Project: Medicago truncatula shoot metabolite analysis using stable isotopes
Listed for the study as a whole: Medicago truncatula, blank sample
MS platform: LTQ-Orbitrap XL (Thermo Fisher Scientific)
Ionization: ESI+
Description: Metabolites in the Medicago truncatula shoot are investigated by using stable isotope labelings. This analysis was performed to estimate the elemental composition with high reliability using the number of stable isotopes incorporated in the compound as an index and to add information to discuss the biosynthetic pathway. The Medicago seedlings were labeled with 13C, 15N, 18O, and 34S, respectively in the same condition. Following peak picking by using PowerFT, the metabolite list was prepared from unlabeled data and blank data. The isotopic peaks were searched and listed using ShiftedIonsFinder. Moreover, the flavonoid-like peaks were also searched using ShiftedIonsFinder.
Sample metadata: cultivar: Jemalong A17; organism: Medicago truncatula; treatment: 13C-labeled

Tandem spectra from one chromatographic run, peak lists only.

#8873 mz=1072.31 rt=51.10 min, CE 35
393.40;35%,
476.35;29%,
478.32;29%,
649.59;47%,
674.77;35%,
733.80;37%,
743.35;69%,
773.58;41%,
811.04;31%,
818.72;28%,
821.42;30%,
878.73;49%,
940.25;33%,
986.16;41%,
992.97;35%,
1000.36;27%,
1016.43;47%,
1017.52;45%,
1023.43;31%,
1039.67;38%,
1042.41;28%,
1057.24;100%

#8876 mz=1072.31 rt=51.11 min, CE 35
325.09;3%,
340.99;8%,
344.97;2%,
355.13;9%,
419.35;20%,
420.34;17%,
429.12;4%,
496.36;100%,
497.52;55%,
503.04;2%,
570.41;2%,
755.73;2%,
798.16;3%,
876.69;2%,
955.66;3%,
967.60;3%,
1020.86;2%,
1028.94;3%,
1034.86;2%,
1036.11;18%,
1036.85;11%,
1053.96;8%

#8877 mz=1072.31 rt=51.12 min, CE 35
419.46;17%,
420.13;9%,
421.57;19%,
429.04;5%,
446.41;4%,
496.44;47%,
497.54;100%,
498.50;62%,
499.42;4%,
502.72;4%,
512.41;5%,
654.69;4%,
816.45;4%,
871.18;6%,
875.41;3%,
968.91;4%,
985.92;4%,
990.55;5%,
997.86;3%,
1012.47;5%,
1037.22;6%,
1054.71;4%

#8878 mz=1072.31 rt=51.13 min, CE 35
341.18;7%,
355.17;10%,
429.19;13%,
430.08;16%,
445.24;10%,
496.43;27%,
497.66;24%,
498.49;20%,
519.15;13%,
576.31;7%,
701.28;7%,
779.40;7%,
780.56;8%,
922.12;9%,
987.90;11%,
1013.71;11%,
1015.63;9%,
1029.75;16%,
1036.55;10%,
1037.55;100%,
1038.65;96%,
1055.78;15%

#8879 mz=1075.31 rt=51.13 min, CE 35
497.60;24%,
498.46;36%,
553.11;29%,
607.40;26%,
648.65;21%,
664.63;18%,
665.42;15%,
733.62;22%,
748.11;17%,
767.82;16%,
769.49;31%,
823.57;16%,
903.45;25%,
969.84;18%,
1014.86;28%,
1015.70;14%,
1016.87;22%,
1031.97;17%,
1034.50;14%,
1039.40;100%,
1042.75;17%,
1056.90;22%

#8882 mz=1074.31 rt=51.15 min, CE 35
355.20;15%,
356.30;8%,
371.81;6%,
416.11;7%,
419.48;7%,
423.23;8%,
429.15;16%,
446.13;7%,
461.82;7%,
496.56;17%,
497.43;21%,
498.38;17%,
499.38;6%,
772.28;9%,
778.74;8%,
793.33;7%,
880.41;6%,
967.76;5%,
985.77;6%,
1015.47;8%,
1037.45;88%,
1038.67;100%

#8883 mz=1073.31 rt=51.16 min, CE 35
356.16;7%,
419.56;13%,
420.67;10%,
424.55;7%,
429.27;10%,
439.68;9%,
496.40;52%,
497.48;100%,
498.48;59%,
608.84;7%,
617.85;11%,
743.64;10%,
745.21;8%,
752.57;7%,
763.85;6%,
779.13;19%,
793.54;10%,
999.82;7%,
1006.87;7%,
1037.88;12%,
1055.27;11%,
1073.19;10%

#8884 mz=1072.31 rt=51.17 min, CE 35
341.28;2%,
355.15;14%,
391.09;3%,
419.46;17%,
420.40;4%,
429.24;14%,
496.43;100%,
497.55;74%,
498.54;3%,
502.98;3%,
519.16;2%,
574.89;2%,
667.40;3%,
715.66;3%,
780.40;3%,
981.83;2%,
1011.41;5%,
1012.64;2%,
1014.12;2%,
1036.20;23%,
1036.88;10%,
1054.60;3%

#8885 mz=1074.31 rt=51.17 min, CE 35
341.30;15%,
356.40;12%,
394.11;15%,
426.48;12%,
498.55;13%,
499.51;28%,
695.42;13%,
755.58;12%,
775.50;19%,
782.62;14%,
795.57;13%,
797.60;18%,
810.56;15%,
821.43;21%,
853.84;14%,
971.24;36%,
975.18;17%,
1029.59;16%,
1038.80;29%,
1039.52;100%,
1057.05;43%,
1057.98;28%

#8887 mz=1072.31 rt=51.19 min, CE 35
325.11;9%,
327.00;3%,
341.06;13%,
355.10;65%,
356.21;9%,
370.95;16%,
429.01;54%,
430.03;10%,
444.94;19%,
446.01;5%,
496.44;9%,
502.33;4%,
503.01;41%,
504.07;9%,
518.95;5%,
576.81;14%,
798.60;6%,
814.86;4%,
1020.67;3%,
1035.28;4%,
1035.90;7%,
1036.92;100%

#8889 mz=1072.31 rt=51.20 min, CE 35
356.16;10%,
397.10;14%,
420.70;11%,
423.36;13%,
428.89;9%,
497.28;46%,
498.42;56%,
499.51;22%,
503.19;24%,
504.10;15%,
577.96;11%,
727.51;12%,
773.11;11%,
800.63;10%,
881.88;11%,
983.51;10%,
1011.60;9%,
1013.77;13%,
1037.48;100%,
1038.23;81%,
1038.95;61%,
1055.49;40%

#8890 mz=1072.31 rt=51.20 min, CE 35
325.32;5%,
355.15;18%,
371.01;3%,
419.43;16%,
420.48;13%,
429.25;5%,
437.29;4%,
445.00;3%,
496.41;100%,
497.51;78%,
498.46;4%,
503.02;7%,
576.18;4%,
615.63;3%,
719.51;4%,
739.04;3%,
869.81;4%,
872.15;3%,
1025.53;3%,
1035.66;5%,
1036.48;29%,
1053.76;8%

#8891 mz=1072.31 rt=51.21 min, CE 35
385.51;12%,
465.65;31%,
475.42;12%,
496.35;13%,
497.49;12%,
500.30;16%,
589.63;18%,
649.82;13%,
817.41;13%,
842.53;11%,
844.99;11%,
863.56;11%,
904.31;10%,
917.88;18%,
957.58;21%,
1001.84;21%,
1014.42;30%,
1016.08;12%,
1029.39;13%,
1039.45;100%,
1042.57;19%,
1056.69;61%

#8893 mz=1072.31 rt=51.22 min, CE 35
325.17;18%,
327.12;8%,
341.11;25%,
355.11;100%,
358.50;4%,
371.03;23%,
415.16;4%,
419.33;3%,
429.11;77%,
445.07;28%,
496.48;26%,
497.53;9%,
502.94;71%,
519.01;8%,
576.11;4%,
576.79;20%,
592.81;3%,
798.27;9%,
814.79;2%,
1020.14;5%,
1035.93;26%,
1036.73;80%

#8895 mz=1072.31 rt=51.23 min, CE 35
339.85;3%,
420.37;5%,
429.01;5%,
437.14;7%,
496.47;48%,
497.48;100%,
498.56;45%,
499.65;3%,
561.32;4%,
577.64;6%,
663.63;3%,
670.69;3%,
673.83;4%,
675.75;3%,
732.75;3%,
762.58;4%,
789.47;3%,
799.58;3%,
828.95;4%,
957.52;4%,
1014.29;7%,
1025.08;5%

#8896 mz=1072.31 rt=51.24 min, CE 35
355.09;36%,
356.12;21%,
359.26;5%,
371.20;6%,
373.16;6%,
415.01;6%,
429.08;22%,
445.03;9%,
496.40;9%,
497.51;19%,
498.45;15%,
499.61;8%,
503.16;8%,
779.28;6%,
943.50;8%,
957.44;9%,
1015.92;7%,
1029.17;5%,
1037.09;76%,
1037.82;100%,
1038.59;73%,
1056.52;6%

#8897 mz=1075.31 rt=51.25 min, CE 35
497.36;44%,
499.47;100%,
608.43;43%,
728.44;34%,
730.59;30%,
732.61;30%,
740.63;35%,
769.72;32%,
777.38;43%,
781.60;77%,
790.74;46%,
795.66;81%,
808.52;32%,
817.72;67%,
819.45;52%,
912.04;53%,
962.49;58%,
1014.93;79%,
1038.62;53%,
1039.76;80%,
1057.11;47%,
1057.95;32%

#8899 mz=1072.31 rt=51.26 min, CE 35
325.06;10%,
341.07;20%,
355.11;73%,
356.21;12%,
370.99;20%,
372.01;3%,
429.05;64%,
430.01;17%,
445.00;20%,
446.08;7%,
496.48;7%,
502.90;53%,
504.05;13%,
518.94;6%,
576.18;5%,
576.85;11%,
577.78;4%,
798.52;5%,
1020.21;4%,
1035.53;8%,
1036.56;100%,
1037.61;27%

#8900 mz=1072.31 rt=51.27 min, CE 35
325.19;3%,
355.00;11%,
371.09;5%,
419.44;21%,
420.43;13%,
429.03;12%,
437.17;5%,
445.03;3%,
459.61;3%,
479.77;4%,
496.46;95%,
497.50;100%,
502.72;2%,
519.09;2%,
576.14;4%,
674.02;3%,
1015.22;3%,
1020.43;2%,
1035.83;11%,
1036.56;21%,
1053.40;8%,
1054.23;4%

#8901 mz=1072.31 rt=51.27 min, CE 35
355.10;36%,
356.16;15%,
420.49;11%,
429.03;12%,
430.03;10%,
431.10;5%,
445.76;9%,
496.49;19%,
497.82;7%,
498.58;18%,
503.94;17%,
519.51;5%,
577.51;6%,
777.52;5%,
817.28;11%,
843.55;5%,
957.57;8%,
1021.90;6%,
1037.34;100%,
1038.21;49%,
1038.95;9%,
1055.77;6%

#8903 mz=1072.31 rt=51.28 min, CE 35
321.41;25%,
497.74;27%,
499.28;22%,
621.58;22%,
661.74;23%,
701.83;47%,
705.39;27%,
706.70;25%,
741.59;22%,
767.47;26%,
777.50;26%,
796.90;85%,
797.57;32%,
815.85;28%,
872.85;35%,
883.51;26%,
932.69;48%,
957.36;23%,
1028.95;36%,
1032.13;22%,
1039.40;100%,
1056.51;62%

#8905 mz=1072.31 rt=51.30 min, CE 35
325.08;14%,
341.08;23%,
355.15;100%,
356.21;21%,
371.04;27%,
429.01;72%,
430.11;15%,
444.99;25%,
445.91;5%,
496.49;11%,
497.47;5%,
502.91;58%,
504.06;14%,
518.83;7%,
576.65;17%,
577.69;6%,
798.62;5%,
1020.92;6%,
1035.33;6%,
1036.10;34%,
1036.71;80%,
1037.63;42%

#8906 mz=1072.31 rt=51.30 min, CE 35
355.19;38%,
356.24;14%,
372.03;9%,
446.20;7%,
496.68;18%,
497.55;16%,
498.51;25%,
499.37;20%,
503.11;25%,
503.92;9%,
668.95;14%,
781.48;10%,
815.01;11%,
817.54;13%,
909.79;8%,
985.80;8%,
1013.77;8%,
1036.52;19%,
1037.46;100%,
1038.50;94%,
1055.57;25%,
1056.83;23%

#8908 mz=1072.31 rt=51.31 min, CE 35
327.03;2%,
355.12;14%,
371.01;4%,
399.12;2%,
419.37;9%,
420.40;7%,
429.13;7%,
478.51;2%,
479.27;3%,
496.47;100%,
497.56;57%,
498.47;6%,
502.84;8%,
865.53;2%,
892.79;2%,
1007.01;2%,
1010.23;5%,
1011.42;2%,
1036.22;22%,
1036.94;9%,
1044.21;3%,
1053.87;4%

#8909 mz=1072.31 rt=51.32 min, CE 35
420.48;38%,
497.33;54%,
498.38;92%,
499.45;52%,
586.68;60%,
713.51;41%,
715.58;47%,
733.54;39%,
734.63;76%,
767.33;42%,
774.59;38%,
885.79;34%,
958.56;49%,
1014.88;35%,
1031.13;42%,
1034.56;41%,
1038.30;83%,
1039.60;56%,
1040.25;56%,
1042.20;72%,
1056.71;100%,
1057.75;94%

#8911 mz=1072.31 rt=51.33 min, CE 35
325.09;18%,
327.13;8%,
341.05;25%,
355.12;100%,
358.75;2%,
370.99;26%,
415.13;4%,
419.46;3%,
429.01;81%,
445.09;27%,
496.47;23%,
497.50;5%,
502.35;6%,
503.00;64%,
518.94;9%,
576.10;3%,
576.86;17%,
798.52;6%,
814.77;3%,
1020.24;8%,
1035.75;24%,
1036.56;82%

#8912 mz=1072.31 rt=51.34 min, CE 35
340.88;5%,
355.13;13%,
356.17;4%,
421.43;10%,
430.14;6%,
445.12;10%,
496.48;6%,
497.45;21%,
498.48;14%,
499.38;5%,
502.89;8%,
503.78;12%,
505.05;4%,
518.80;5%,
519.91;5%,
734.57;5%,
796.84;7%,
955.09;5%,
1037.36;100%,
1038.58;66%,
1054.08;4%,
1055.66;11%

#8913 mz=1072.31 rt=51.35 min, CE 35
409.49;5%,
419.75;5%,
420.49;21%,
421.51;6%,
475.53;6%,
496.49;78%,
497.59;100%,
498.50;80%,
576.73;7%,
632.79;8%,
743.07;9%,
764.55;6%,
790.63;6%,
795.64;6%,
892.78;6%,
943.89;13%,
1012.28;14%,
1013.64;7%,
1027.26;11%,
1028.62;6%,
1037.55;10%,
1055.08;19%

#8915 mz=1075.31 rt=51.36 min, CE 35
357.23;28%,
446.29;37%,
499.52;26%,
503.07;43%,
533.57;35%,
651.52;21%,
672.75;28%,
694.46;36%,
751.65;24%,
767.70;27%,
777.35;21%,
795.81;30%,
808.55;22%,
819.50;23%,
824.85;25%,
915.39;21%,
1017.08;51%,
1022.79;100%,
1028.61;62%,
1039.31;35%,
1043.58;38%,
1056.80;28%

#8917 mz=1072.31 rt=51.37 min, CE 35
325.11;14%,
327.12;4%,
341.06;21%,
355.11;81%,
356.05;21%,
371.01;20%,
429.04;63%,
430.18;14%,
444.94;20%,
446.01;4%,
496.40;10%,
497.53;4%,
502.93;57%,
504.08;16%,
518.85;6%,
576.75;17%,
577.80;5%,
798.57;5%,
814.64;5%,
1035.52;11%,
1036.62;100%,
1037.69;29%

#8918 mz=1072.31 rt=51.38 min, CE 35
325.08;3%,
355.17;12%,
375.67;2%,
419.46;6%,
420.57;9%,
428.83;6%,
430.06;2%,
445.26;4%,
478.61;5%,
496.47;100%,
497.48;69%,
502.96;4%,
511.55;2%,
716.76;2%,
764.66;2%,
915.53;2%,
997.51;4%,
1011.79;6%,
1020.01;2%,
1027.75;3%,
1036.26;20%,
1053.77;9%

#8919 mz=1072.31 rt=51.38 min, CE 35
325.84;5%,
355.16;15%,
356.27;8%,
371.13;7%,
428.99;12%,
445.06;11%,
496.48;6%,
497.49;21%,
498.41;10%,
499.41;11%,
502.85;14%,
795.60;6%,
806.61;8%,
817.82;6%,
830.61;6%,
973.36;6%,
994.65;7%,
1036.42;17%,
1037.59;100%,
1038.61;56%,
1055.94;9%,
1057.11;6%

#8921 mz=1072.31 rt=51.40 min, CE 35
497.48;89%,
498.65;73%,
505.81;38%,
658.57;23%,
692.24;25%,
731.84;22%,
746.58;52%,
751.46;30%,
765.44;33%,
767.77;33%,
774.55;29%,
778.20;34%,
795.58;100%,
797.38;26%,
803.76;33%,
907.47;22%,
969.80;49%,
1014.84;29%,
1016.64;55%,
1039.50;94%,
1045.83;28%,
1056.94;100%

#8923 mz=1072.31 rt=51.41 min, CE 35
325.17;15%,
327.10;4%,
341.20;23%,
355.18;100%,
358.83;5%,
371.04;22%,
415.11;4%,
419.41;3%,
429.04;69%,
444.99;25%,
496.47;21%,
497.52;5%,
502.94;56%,
518.82;7%,
575.92;2%,
576.78;16%,
592.49;2%,
798.00;2%,
814.38;5%,
1020.22;4%,
1035.81;21%,
1036.59;66%

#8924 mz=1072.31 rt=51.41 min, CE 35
420.32;15%,
421.57;10%,
496.43;89%,
497.42;100%,
498.51;65%,
608.22;5%,
617.96;5%,
619.85;7%,
661.71;6%,
733.92;7%,
738.04;8%,
760.41;6%,
767.43;6%,
775.89;14%,
816.65;9%,
845.09;7%,
873.56;9%,
957.30;6%,
972.71;7%,
985.65;7%,
1037.62;7%,
1055.81;28%

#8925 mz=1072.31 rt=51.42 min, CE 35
325.11;6%,
341.04;10%,
355.04;17%,
356.21;10%,
419.35;9%,
421.50;8%,
429.09;18%,
430.19;16%,
438.43;6%,
497.41;12%,
498.60;10%,
499.57;8%,
504.01;8%,
577.38;11%,
799.52;9%,
846.48;6%,
872.54;10%,
1014.05;8%,
1027.90;7%,
1036.88;50%,
1037.61;100%,
1038.54;58%

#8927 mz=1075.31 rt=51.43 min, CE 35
355.29;60%,
429.32;25%,
497.66;50%,
498.66;52%,
533.59;39%,
563.78;36%,
597.43;29%,
723.57;30%,
734.89;29%,
767.35;31%,
795.62;70%,
854.23;31%,
874.65;24%,
894.20;25%,
928.62;25%,
975.47;25%,
1028.83;24%,
1029.91;30%,
1039.05;100%,
1039.81;71%,
1056.54;65%,
1057.66;49%

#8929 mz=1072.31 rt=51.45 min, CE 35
325.09;11%,
341.14;25%,
342.28;4%,
355.09;89%,
356.21;17%,
370.90;19%,
429.03;73%,
430.10;14%,
445.01;24%,
445.96;6%,
496.44;10%,
502.36;4%,
502.98;50%,
504.06;13%,
518.93;6%,
576.73;17%,
577.76;7%,
798.54;6%,
814.67;4%,
1035.67;14%,
1036.58;100%,
1037.72;30%

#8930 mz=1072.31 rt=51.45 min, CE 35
325.12;3%,
340.94;6%,
355.33;12%,
371.27;8%,
404.47;3%,
419.27;24%,
420.35;15%,
429.11;5%,
444.63;3%,
496.44;100%,
497.54;89%,
502.83;8%,
616.37;3%,
741.79;5%,
748.01;3%,
772.55;2%,
793.13;3%,
887.85;3%,
1011.10;2%,
1035.55;6%,
1036.58;61%,
1053.63;5%

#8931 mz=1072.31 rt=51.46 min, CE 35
341.21;16%,
342.40;14%,
354.99;41%,
356.23;12%,
370.56;12%,
429.29;27%,
445.98;11%,
497.51;33%,
498.63;35%,
499.54;42%,
503.17;20%,
504.14;23%,
668.35;15%,
773.61;12%,
795.46;26%,
906.87;13%,
1013.83;22%,
1036.70;24%,
1037.38;79%,
1038.11;100%,
1038.78;51%,
1055.90;12%

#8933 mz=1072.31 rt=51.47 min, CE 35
414.57;15%,
426.31;20%,
498.72;34%,
500.67;23%,
552.42;18%,
684.60;23%,
751.60;16%,
767.57;59%,
795.71;23%,
908.11;23%,
954.70;20%,
963.76;18%,
975.18;20%,
1014.72;32%,
1015.76;30%,
1023.83;21%,
1029.94;25%,
1030.78;35%,
1034.00;16%,
1038.76;51%,
1039.70;100%,
1056.83;51%

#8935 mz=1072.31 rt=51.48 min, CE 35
325.11;16%,
327.22;5%,
341.10;23%,
355.11;90%,
356.20;15%,
358.96;4%,
370.97;22%,
429.00;76%,
430.21;14%,
445.02;27%,
446.10;4%,
496.44;11%,
502.94;51%,
504.01;17%,
518.89;6%,
576.78;18%,
577.91;5%,
814.63;4%,
1020.56;4%,
1035.32;8%,
1036.48;100%,
1037.52;45%

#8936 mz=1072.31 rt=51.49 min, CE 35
325.19;3%,
355.17;11%,
371.04;4%,
419.47;12%,
420.60;9%,
429.07;14%,
479.38;4%,
495.41;2%,
496.52;100%,
497.59;67%,
498.41;3%,
549.52;3%,
576.85;2%,
617.31;3%,
639.64;3%,
701.39;3%,
897.57;2%,
941.58;4%,
1009.78;4%,
1036.07;19%,
1036.74;20%,
1053.96;9%

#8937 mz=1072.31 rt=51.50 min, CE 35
355.34;17%,
356.18;15%,
357.06;9%,
372.30;6%,
429.13;12%,
430.16;11%,
497.08;9%,
498.61;15%,
499.30;10%,
503.06;17%,
504.15;11%,
687.66;6%,
817.69;6%,
985.74;6%,
1013.53;12%,
1015.83;9%,
1021.89;6%,
1025.92;6%,
1037.74;100%,
1038.74;48%,
1055.63;18%,
1056.73;6%

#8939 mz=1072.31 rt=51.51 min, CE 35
351.57;20%,
498.28;39%,
584.35;16%,
620.58;35%,
623.48;23%,
779.69;25%,
791.83;17%,
795.96;48%,
797.03;53%,
819.78;21%,
844.82;20%,
847.96;33%,
942.94;23%,
989.40;56%,
1013.69;23%,
1014.79;35%,
1016.41;56%,
1027.33;32%,
1030.97;33%,
1037.50;27%,
1039.88;61%,
1056.58;100%

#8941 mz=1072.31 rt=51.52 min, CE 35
325.14;13%,
327.12;6%,
341.09;19%,
355.24;100%,
358.72;3%,
371.15;18%,
415.22;3%,
419.40;6%,
428.53;7%,
429.15;69%,
444.97;27%,
496.44;19%,
497.54;7%,
502.95;72%,
519.11;5%,
576.22;4%,
576.86;14%,
798.03;3%,
798.73;4%,
1019.96;3%,
1035.67;10%,
1036.55;87%

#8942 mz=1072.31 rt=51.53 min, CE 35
404.37;4%,
419.44;11%,
420.54;14%,
421.36;4%,
480.66;6%,
496.41;51%,
497.45;100%,
498.48;77%,
576.92;11%,
589.68;7%,
773.55;4%,
793.15;8%,
795.64;9%,
894.76;5%,
904.04;4%,
911.97;5%,
953.78;8%,
956.52;4%,
985.84;12%,
1002.66;7%,
1026.55;4%,
1054.88;7%

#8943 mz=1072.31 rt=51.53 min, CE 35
324.96;11%,
356.28;9%,
429.05;11%,
431.15;6%,
445.20;6%,
449.35;7%,
496.48;14%,
497.46;37%,
498.44;37%,
499.59;9%,
519.95;9%,
585.42;7%,
663.29;8%,
750.47;6%,
815.62;9%,
817.82;7%,
907.85;7%,
1036.26;16%,
1037.66;100%,
1038.70;44%,
1055.89;12%,
1056.96;12%

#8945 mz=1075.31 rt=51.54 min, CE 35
432.49;26%,
497.40;40%,
498.64;30%,
499.33;25%,
506.13;54%,
507.58;28%,
584.43;27%,
640.22;27%,
646.26;36%,
751.47;34%,
892.95;23%,
898.82;32%,
905.87;25%,
907.08;42%,
944.82;25%,
956.63;26%,
1014.96;24%,
1016.37;33%,
1028.49;49%,
1038.32;25%,
1039.24;37%,
1039.84;100%

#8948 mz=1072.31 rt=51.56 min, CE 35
324.98;4%,
341.09;4%,
355.22;3%,
371.14;3%,
419.33;17%,
420.43;9%,
429.16;3%,
478.20;4%,
496.51;100%,
497.51;73%,
502.88;4%,
615.48;3%,
773.56;2%,
776.59;3%,
824.10;2%,
991.46;3%,
1012.20;2%,
1025.57;2%,
1035.68;12%,
1036.66;21%,
1053.70;6%,
1071.95;4%

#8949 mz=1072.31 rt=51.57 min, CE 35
420.41;13%,
421.15;6%,
422.55;5%,
438.54;5%,
496.39;77%,
497.43;100%,
498.44;60%,
586.66;8%,
599.75;6%,
648.50;10%,
727.62;6%,
729.46;6%,
735.17;11%,
782.29;6%,
815.68;5%,
960.52;6%,
981.18;6%,
1015.15;11%,
1029.57;5%,
1036.73;11%,
1037.52;7%,
1054.68;30%

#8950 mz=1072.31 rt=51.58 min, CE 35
356.16;8%,
416.90;12%,
420.42;9%,
429.11;27%,
430.26;9%,
496.46;27%,
497.48;30%,
498.62;27%,
499.53;13%,
502.86;16%,
504.22;14%,
614.42;9%,
728.67;10%,
731.63;14%,
779.77;12%,
945.59;8%,
1021.70;15%,
1037.13;92%,
1037.81;100%,
1038.60;58%,
1041.48;7%,
1055.91;16%

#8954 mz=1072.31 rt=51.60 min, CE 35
324.31;4%,
325.23;3%,
341.10;4%,
355.21;17%,
419.46;10%,
420.48;8%,
429.14;6%,
438.35;2%,
496.45;100%,
497.50;82%,
502.88;6%,
583.61;2%,
793.14;2%,
1011.73;3%,
1013.87;2%,
1017.63;2%,
1025.55;4%,
1027.35;4%,
1036.20;18%,
1036.84;19%,
1053.29;2%,
1053.92;2%

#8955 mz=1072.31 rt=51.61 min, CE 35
388.41;6%,
419.65;8%,
420.54;18%,
421.43;5%,
478.70;6%,
496.51;100%,
497.60;85%,
498.60;64%,
733.73;8%,
747.80;5%,
772.38;5%,
776.44;7%,
779.96;8%,
825.74;8%,
827.96;5%,
942.17;8%,
953.87;11%,
989.97;6%,
1005.14;10%,
1012.63;13%,
1028.46;6%,
1054.55;7%

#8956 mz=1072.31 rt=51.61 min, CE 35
355.18;11%,
356.38;9%,
370.85;10%,
420.46;10%,
429.88;32%,
445.47;10%,
496.52;22%,
497.51;12%,
498.56;21%,
499.53;9%,
503.16;16%,
733.47;8%,
777.58;13%,
795.22;11%,
871.63;13%,
1021.70;18%,
1029.86;10%,
1037.36;80%,
1038.17;100%,
1038.87;26%,
1055.41;9%,
1057.33;11%

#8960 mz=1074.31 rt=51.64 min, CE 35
355.04;14%,
356.06;7%,
371.13;11%,
429.12;13%,
430.08;11%,
496.35;11%,
497.34;12%,
498.51;12%,
503.17;17%,
504.25;6%,
571.96;10%,
576.79;6%,
657.81;6%,
807.34;6%,
816.74;5%,
1012.71;6%,
1013.65;6%,
1037.05;43%,
1037.75;100%,
1038.65;43%,
1055.60;10%,
1056.89;5%

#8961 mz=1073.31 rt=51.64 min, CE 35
380.34;5%,
419.53;10%,
420.17;7%,
496.46;53%,
497.49;100%,
498.52;73%,
499.70;4%,
734.84;8%,
764.64;4%,
771.57;7%,
795.73;4%,
817.54;11%,
861.82;7%,
869.08;6%,
885.91;6%,
899.90;5%,
912.71;4%,
983.82;5%,
1011.70;6%,
1036.78;5%,
1054.42;10%,
1055.48;9%

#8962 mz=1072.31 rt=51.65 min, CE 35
355.20;8%,
419.53;19%,
420.51;4%,
429.13;5%,
435.51;3%,
445.08;6%,
479.64;4%,
496.47;100%,
497.43;98%,
498.61;3%,
502.95;3%,
563.40;3%,
716.98;4%,
733.60;4%,
773.62;3%,
816.71;4%,
941.80;3%,
1011.94;3%,
1035.80;15%,
1036.68;40%,
1039.39;5%,
1054.78;4%

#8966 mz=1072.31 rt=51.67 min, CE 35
325.08;4%,
327.14;2%,
341.21;2%,
355.16;13%,
404.39;3%,
419.41;11%,
420.45;8%,
429.08;9%,
479.48;2%,
496.45;100%,
497.49;71%,
502.98;7%,
673.49;2%,
773.69;3%,
1014.77;2%,
1026.84;4%,
1036.05;25%,
1036.80;14%,
1039.31;3%,
1041.57;2%,
1053.56;5%,
1054.22;2%

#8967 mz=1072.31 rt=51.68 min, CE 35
419.56;19%,
421.25;12%,
478.55;10%,
496.40;73%,
497.46;100%,
498.54;54%,
503.37;6%,
506.59;7%,
556.24;9%,
592.36;7%,
749.27;6%,
755.37;7%,
773.77;8%,
794.43;6%,
795.61;16%,
972.43;9%,
1014.79;19%,
1027.90;5%,
1037.74;13%,
1039.03;16%,
1054.71;10%,
1055.51;9%

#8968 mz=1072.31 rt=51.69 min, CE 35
355.20;21%,
356.13;6%,
372.19;4%,
429.02;13%,
430.23;11%,
445.21;7%,
496.56;25%,
497.63;17%,
498.54;17%,
499.48;15%,
503.94;5%,
504.85;13%,
577.54;5%,
685.69;6%,
751.85;6%,
805.12;5%,
806.22;5%,
946.66;5%,
987.70;6%,
1015.74;5%,
1037.54;100%,
1038.47;57%

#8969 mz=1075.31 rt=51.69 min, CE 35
498.62;34%,
533.37;35%,
563.37;37%,
597.68;26%,
640.61;24%,
675.92;35%,
694.31;23%,
750.87;32%,
758.06;40%,
777.12;42%,
787.03;29%,
796.42;83%,
797.47;82%,
819.38;33%,
821.63;23%,
974.35;47%,
1000.77;28%,
1016.95;51%,
1038.68;52%,
1039.61;100%,
1047.64;28%,
1056.50;45%

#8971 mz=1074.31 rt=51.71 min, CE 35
325.13;13%,
341.11;22%,
342.18;7%,
355.08;100%,
356.08;33%,
357.19;8%,
371.07;19%,
429.03;82%,
430.09;22%,
431.10;9%,
445.03;24%,
446.14;9%,
502.90;66%,
503.98;24%,
505.04;8%,
519.02;7%,
576.76;17%,
798.63;7%,
1035.82;26%,
1036.62;97%,
1037.57;86%,
1038.65;28%
